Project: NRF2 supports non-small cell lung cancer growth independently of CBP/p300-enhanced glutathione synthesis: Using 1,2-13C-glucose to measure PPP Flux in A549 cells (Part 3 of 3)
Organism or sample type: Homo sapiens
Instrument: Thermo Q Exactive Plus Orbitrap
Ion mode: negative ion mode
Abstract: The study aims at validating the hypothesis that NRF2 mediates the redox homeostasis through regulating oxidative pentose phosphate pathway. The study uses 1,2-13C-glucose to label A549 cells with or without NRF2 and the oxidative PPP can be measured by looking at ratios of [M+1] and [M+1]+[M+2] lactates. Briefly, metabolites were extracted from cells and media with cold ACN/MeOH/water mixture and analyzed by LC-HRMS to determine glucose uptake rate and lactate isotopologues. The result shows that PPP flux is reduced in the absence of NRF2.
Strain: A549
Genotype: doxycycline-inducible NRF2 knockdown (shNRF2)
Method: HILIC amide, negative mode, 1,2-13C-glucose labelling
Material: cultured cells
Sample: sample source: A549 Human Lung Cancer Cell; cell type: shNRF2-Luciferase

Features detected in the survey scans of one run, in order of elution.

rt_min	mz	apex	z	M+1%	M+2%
4.29	468.703	6.5e5	-	-	-
4.29	280.053	6.1e5	-	-	-
4.29	104.024	5.8e5	-	-	-
4.29	127.047	5.5e5	-	-	-
4.29	70.450	4.7e5	-	-	-
4.30	704.083	1.3e6	-	-	-
4.30	362.056	8.8e5	-	-	-
4.30	636.043	5.3e5	-	-	-
4.30	141.025	1.4e6	-	-	-
4.30	308.031	6.1e5	-	-	-
4.31	731.012	5.5e5	-	-	-
4.31	179.055	4.4e5	-	-	-
4.31	82.002	6.7e5	-	-	-
4.31	95.980	5.0e5	-	-	-
4.32	90.046	9.9e5	-	-	-
4.32	553.037	4.3e6	-	-	-
4.32	620.023	2.5e6	-	-	-
4.32	70.450	5.1e5	-	-	-
4.32	77.893	3.5e5	-	-	-
4.33	61.226	1.4e6	-	-	-
4.33	539.022	1.2e6	-	-	-
4.33	145.013	8.7e5	-	-	-
4.33	96.757	7.8e5	-	-	-
4.33	166.995	1.3e6	-	-	-
4.33	293.012	1.0e6	-	-	-
4.33	76.256	8.4e5	-	-	-
4.33	171.027	6.5e5	-	-	-
4.33	101.023	5.1e5	-	-	-
4.34	783.027	2.0e6	-	-	-
4.34	248.999	1.3e6	-	-	-
4.34	413.005	8.6e5	-	-	-
4.34	577.011	8.2e5	-	-	-
4.34	554.040	6.8e5	-	-	-
4.34	470.050	5.2e5	-	-	-
4.34	137.759	3.4e5	-	-	-
4.34	70.338	2.8e6	-	-	-
4.34	798.046	1.4e6	-	-	-
4.34	79.450	1.2e6	-	-	-
4.34	387.273	1.2e6	-	-	-
4.34	331.003	9.9e5	-	-	-
4.34	495.009	8.4e5	-	-	-
4.34	70.337	7.8e5	-	-	-
4.34	127.046	7.6e5	-	-	-
4.34	469.358	7.6e5	-	-	-
4.34	68.781	7.2e5	-	-	-
4.34	158.938	5.5e5	-	-	-
4.34	117.258	5.3e5	-	-	-
4.34	283.264	4.1e5	-	-	-
4.34	70.450	5.1e5	-	-	-
4.35	195.050	1.2e6	-	-	-
4.35	621.025	8.3e5	-	-	-
4.35	350.045	7.7e5	-	-	-
4.35	305.000	6.2e5	-	-	-
4.35	551.449	4.9e5	-	-	-
4.35	186.038	2.4e6	-	-	-
4.35	141.002	8.6e5	-	-	-
4.35	432.047	6.9e5	-	-	-
4.36	259.091	1.9e6	-	-	-
4.36	610.069	1.8e6	-	-	-
4.36	692.073	9.2e5	-	-	-
4.36	514.051	7.0e5	-	-	-
4.36	144.023	6.0e5	-	-	-
4.36	364.060	5.0e6	1	16	-
4.36	528.066	3.2e6	1	24	-
4.36	61.338	8.0e5	-	-	-
4.36	268.041	5.7e5	-	-	-
4.37	446.063	4.7e6	1	15	-
4.37	717.044	1.6e6	-	-	-
4.37	221.004	7.5e5	-	-	-
4.37	444.985	6.4e5	-	-	-
4.37	879.044	1.0e6	-	-	-
4.38	225.024	1.9e6	-	-	-
4.38	117.018	9.2e5	-	-	-
4.38	288.008	5.1e5	-	-	-
4.38	109.985	3.8e5	-	-	-
4.38	305.005	1.9e6	-	-	-
4.38	141.020	4.6e6	-	-	-
4.38	469.057	8.9e5	-	-	-
4.38	308.031	5.7e5	-	-	-
4.38	550.613	3.8e5	-	-	-
4.39	370.011	8.2e5	-	-	-
4.39	222.912	7.3e5	-	-	-
4.39	119.034	5.1e5	-	-	-
4.40	341.109	1.8e6	-	-	-
4.40	580.059	4.7e6	1	19	-
4.40	252.046	4.1e6	-	-	-
4.40	662.063	2.8e6	-	-	-
4.40	744.066	1.4e6	-	-	-
4.40	472.037	8.3e5	-	-	-
4.40	387.060	7.3e5	-	-	-
4.40	468.700	7.1e5	-	-	-
4.40	229.080	6.4e5	-	-	-
4.40	452.015	4.3e5	-	-	-
4.40	215.064	3.9e5	-	-	-
4.41	141.029	1.3e6	-	-	-
4.41	306.019	9.7e5	-	-	-
4.41	401.130	6.0e5	-	-	-
4.41	238.031	4.0e6	-	-	-
4.41	141.025	2.2e6	-	-	-
4.41	386.780	1.1e6	-	-	-
4.41	812.053	5.9e5	-	-	-
4.41	218.988	5.4e5	-	-	-
4.41	77.893	3.6e5	-	-	-
4.41	185.054	3.5e5	-	-	-
4.41	648.047	3.9e6	1	28	-
4.41	730.050	1.8e6	-	-	-
4.41	305.042	1.7e6	-	-	-
4.41	304.850	1.2e6	-	-	-
4.41	197.057	7.5e5	-	-	-
4.41	382.995	5.0e5	-	-	-
4.42	300.992	1.0e6	-	-	-
4.42	197.006	6.3e5	-	-	-
4.42	90.046	4.8e5	-	-	-
4.42	485.044	1.5e6	-	-	-
4.42	387.047	1.2e6	-	-	-
4.42	223.031	8.8e5	-	-	-
4.42	70.450	5.2e5	-	-	-
4.43	512.071	1.2e6	-	-	-
4.43	594.075	8.2e5	-	-	-
4.43	179.037	6.5e5	-	-	-
4.43	124.000	5.1e6	-	-	-
4.43	184.058	3.2e6	-	-	-
4.43	430.068	1.6e6	-	-	-
4.43	68.781	5.0e5	-	-	-
4.44	307.028	4.8e6	1	11	-
4.44	348.065	1.3e6	-	-	-
4.44	266.062	1.0e6	-	-	-
4.44	143.023	5.5e5	-	-	-
4.44	102.055	2.4e6	-	-	-
4.44	387.006	1.3e6	-	-	-
4.44	636.043	4.6e5	-	-	-
4.44	248.980	4.4e5	-	-	-
4.44	248.966	3.5e5	-	-	-
4.45	305.195	1.2e6	-	-	-
4.45	362.982	8.5e5	-	-	-
4.45	469.357	6.5e5	-	-	-
4.45	156.990	6.3e5	-	-	-
4.45	294.982	4.4e5	-	-	-
4.45	158.938	7.6e5	-	-	-
4.45	127.046	7.3e5	-	-	-
4.45	168.988	4.5e5	-	-	-
4.45	283.264	4.3e5	-	-	-
4.45	387.272	1.1e6	-	-	-
4.45	140.999	1.0e6	-	-	-
4.46	223.128	7.8e5	-	-	-
4.47	462.109	3.5e6	-	-	-
4.47	544.112	1.3e6	-	-	-
4.47	387.047	1.2e6	-	-	-
4.47	626.114	8.7e5	-	-	-
4.47	246.042	6.8e5	-	-	-
4.47	166.043	5.6e5	-	-	-
4.47	164.038	5.2e5	-	-	-
4.47	442.002	3.5e5	-	-	-
4.47	127.005	1.2e6	-	-	-
4.48	380.105	4.0e6	1	19	-
4.48	284.087	8.5e5	-	-	-
4.48	708.118	7.4e5	-	-	-
4.48	448.093	5.7e5	-	-	-
4.48	359.999	5.4e5	-	-	-
4.48	165.040	4.5e5	-	-	-
4.48	141.027	1.1e6	-	-	-
4.48	79.450	7.5e5	-	-	-
4.48	463.112	6.1e5	-	-	-
4.48	442.032	2.0e6	-	-	-
4.48	524.035	2.0e6	-	-	-
4.48	217.102	1.4e6	-	-	-
4.48	299.106	1.2e6	-	-	-
4.48	196.022	1.1e6	-	-	-
4.48	526.041	5.4e5	-	-	-
4.48	392.075	4.2e5	-	-	-
4.49	278.026	4.3e6	1	16	30
4.49	309.068	3.8e6	-	-	-
4.49	473.074	2.9e6	1	15	-
4.49	555.077	1.9e6	-	-	-
4.49	256.044	1.7e6	-	-	-
4.49	606.038	1.2e6	-	-	-
4.49	637.080	1.1e6	-	-	-
4.49	264.010	6.3e5	-	-	-
4.49	719.084	6.2e5	-	-	-
4.49	141.964	3.6e5	-	-	-
4.49	360.029	2.9e6	1	19	26
4.49	688.042	9.3e5	-	-	-
4.49	444.039	8.3e5	-	-	-
4.49	346.014	5.9e5	-	-	-
4.49	316.117	4.4e5	-	-	-
4.50	129.004	1.0e6	-	-	-
4.50	222.912	7.5e5	-	-	-
4.50	428.017	5.6e5	-	-	-
4.50	391.071	3.3e6	-	-	-
4.50	304.851	1.3e6	-	-	-
4.50	386.780	1.0e6	-	-	-
4.50	387.060	6.3e5	-	-	-
4.50	413.053	6.0e5	-	-	-
4.50	443.036	5.4e5	-	-	-
4.51	468.701	5.8e5	-	-	-
4.51	95.980	5.5e5	-	-	-
4.51	90.046	5.4e5	-	-	-
4.51	68.781	5.1e5	-	-	-
4.51	139.804	4.6e5	-	-	-
4.51	142.244	3.6e5	-	-	-
